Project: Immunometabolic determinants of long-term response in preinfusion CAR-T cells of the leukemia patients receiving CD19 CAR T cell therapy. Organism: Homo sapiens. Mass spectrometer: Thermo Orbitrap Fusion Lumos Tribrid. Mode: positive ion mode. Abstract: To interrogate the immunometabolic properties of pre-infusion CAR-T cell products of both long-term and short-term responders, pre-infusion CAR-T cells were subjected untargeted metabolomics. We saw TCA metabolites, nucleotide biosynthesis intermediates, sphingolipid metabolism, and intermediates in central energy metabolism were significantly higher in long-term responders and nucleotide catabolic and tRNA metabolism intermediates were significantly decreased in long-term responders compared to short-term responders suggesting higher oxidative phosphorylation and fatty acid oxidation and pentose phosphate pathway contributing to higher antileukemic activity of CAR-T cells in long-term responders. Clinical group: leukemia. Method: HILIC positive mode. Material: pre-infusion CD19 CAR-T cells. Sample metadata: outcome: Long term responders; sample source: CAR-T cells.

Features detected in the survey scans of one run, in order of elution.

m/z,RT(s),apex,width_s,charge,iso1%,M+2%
230.1395,862,9.5e4,8,-,-,-
152.1182,862,9.5e4,6,-,-,-
113.1072,862,9.2e5,3,-,-,-
178.2843,863,1.7e5,12,-,-,-
186.2119,863,9.6e4,23,-,-,-
226.1079,863,1.1e5,7,-,-,-
128.1182,865,1.8e5,13,-,-,-
82.0651,865,1.4e5,21,-,-,-
139.0977,865,1.0e5,3,-,-,-
140.1182,865,9.5e4,7,-,-,-
124.0523,866,8.6e5,6,-,-,-
115.0865,866,6.6e5,9,-,-,-
113.1072,867,9.8e5,6,-,-,-
97.0647,867,4.5e5,8,-,-,-
230.0040,868,1.1e5,34,-,-,-
300.2018,868,9.3e4,12,-,-,-
482.4051,868,1.1e5,20,-,-,-
374.2172,868,9.5e4,46,-,-,-
114.0913,869,6.1e5,13,-,-,-
178.2856,869,1.3e5,6,-,-,-
220.1696,869,9.6e4,13,-,-,-
234.1489,869,9.6e4,13,-,-,-
270.2792,870,9.9e4,82,-,-,-
110.0712,871,1.1e6,4,-,-,-
85.0396,871,3.6e5,3,-,-,-
95.0855,871,3.5e5,115,-,-,-
255.1591,871,1.2e5,57,-,-,-
299.1488,871,1.0e5,23,-,-,-
135.0800,871,1.5e5,16,-,-,-
286.1650,872,1.0e5,89,-,-,-
113.1072,873,1.1e6,6,1,9,-
137.0457,873,1.1e5,36,-,-,-
123.0804,874,9.8e5,17,-,-,-
207.1590,876,9.8e4,65,-,-,-
159.1166,876,9.5e4,31,-,-,-
97.0647,876,4.8e5,21,-,-,-
364.2331,876,1.1e5,90,-,-,-
254.1751,876,1.0e5,27,-,-,-
270.2428,876,9.7e4,52,-,-,-
178.2835,877,1.3e5,10,-,-,-
183.0878,877,1.3e5,6,-,-,-
123.0803,878,8.9e5,3,-,-,-
196.1261,878,9.9e4,21,-,-,-
113.1072,879,8.9e5,5,1,9,-
123.0800,882,7.7e5,6,-,-,-
325.1638,882,1.0e5,41,-,-,-
135.1168,882,1.0e5,78,-,-,-
136.0869,882,5.6e5,6,-,-,-
190.1087,882,4.8e5,3,-,-,-
176.0931,882,3.5e5,6,-,-,-
178.1088,882,3.4e5,6,-,-,-
192.1244,882,2.7e5,6,-,-,-
204.1242,882,2.7e5,14,-,-,-
177.1134,882,2.6e5,10,-,-,-
148.0869,882,1.8e5,6,-,-,-
203.1036,882,1.6e5,9,-,-,-
256.1305,882,1.5e5,11,-,-,-
164.0930,882,1.3e5,7,-,-,-
219.1355,882,1.2e5,7,-,-,-
171.1014,882,1.1e5,20,-,-,-
227.1038,882,1.0e5,7,-,-,-
270.1459,882,1.0e5,28,-,-,-
209.1032,882,9.6e4,6,-,-,-
165.1134,883,4.3e5,3,-,-,-
153.1135,883,3.8e5,3,-,-,-
197.1033,883,1.4e5,27,-,-,-
223.1188,883,1.1e5,18,-,-,-
82.0525,883,1.1e5,4,-,-,-
153.0771,883,1.0e5,12,-,-,-
79.0416,883,9.5e4,28,-,-,-
178.2842,883,1.9e5,10,-,-,-
438.3790,883,1.1e5,14,-,-,-
565.5661,883,1.0e5,21,-,-,-
169.9658,883,9.5e4,7,-,-,-
100.0631,885,2.7e5,4,-,-,-
95.0603,885,8.7e5,5,-,-,-
115.0865,885,6.9e5,26,-,-,-
86.0838,885,4.4e5,3,-,-,-
125.0841,885,1.5e5,17,-,-,-
164.1182,885,1.1e5,10,-,-,-
112.0869,886,9.1e5,6,-,-,-
126.1025,886,8.5e5,3,-,-,-
138.1025,886,4.8e5,3,-,-,-
96.0555,886,4.1e5,3,-,-,-
87.0553,886,3.8e5,25,-,-,-
121.0635,886,2.5e5,10,-,-,-
179.1291,886,1.5e5,12,-,-,-
193.1083,886,1.3e5,5,-,-,-
176.1059,886,1.2e5,17,-,-,-
108.0681,886,1.0e5,6,-,-,-
262.1297,886,9.7e4,18,-,-,-
221.1033,886,9.7e4,6,-,-,-
344.2280,886,1.3e5,15,-,-,-
235.1327,886,1.1e5,6,-,-,-
121.0760,887,1.1e5,7,-,-,-
218.1035,887,1.0e5,5,-,-,-
181.0860,887,1.0e5,46,-,-,-
123.0803,887,8.5e5,6,-,-,-
214.1083,888,1.2e5,16,-,-,-
159.0764,888,1.1e5,36,-,-,-
218.1398,888,1.1e5,8,-,-,-
141.0852,888,1.0e5,5,-,-,-
225.1486,889,1.0e5,13,-,-,-
372.3472,889,9.9e4,19,-,-,-
295.2269,889,9.4e4,11,-,-,-
124.0523,889,8.4e5,20,-,-,-
123.0803,889,7.7e5,7,-,-,-
172.1332,889,1.1e5,84,-,-,-
269.2111,892,9.5e4,35,-,-,-
154.0863,892,9.5e4,22,-,-,-
230.1394,893,1.0e5,24,-,-,-
265.1433,895,1.2e5,18,-,-,-
226.1803,896,8.0e5,96,-,-,-
114.0913,896,6.8e5,28,-,-,-
171.1491,896,4.0e5,327,-,-,-
76.0393,896,4.3e5,4,-,-,-
165.0771,896,2.3e5,12,-,-,-
256.1305,896,1.1e5,3,-,-,-
164.1012,896,1.0e5,10,-,-,-
151.0977,897,5.5e5,4,-,-,-
136.0869,897,4.4e5,4,-,-,-
219.1362,897,1.1e5,2,-,-,-
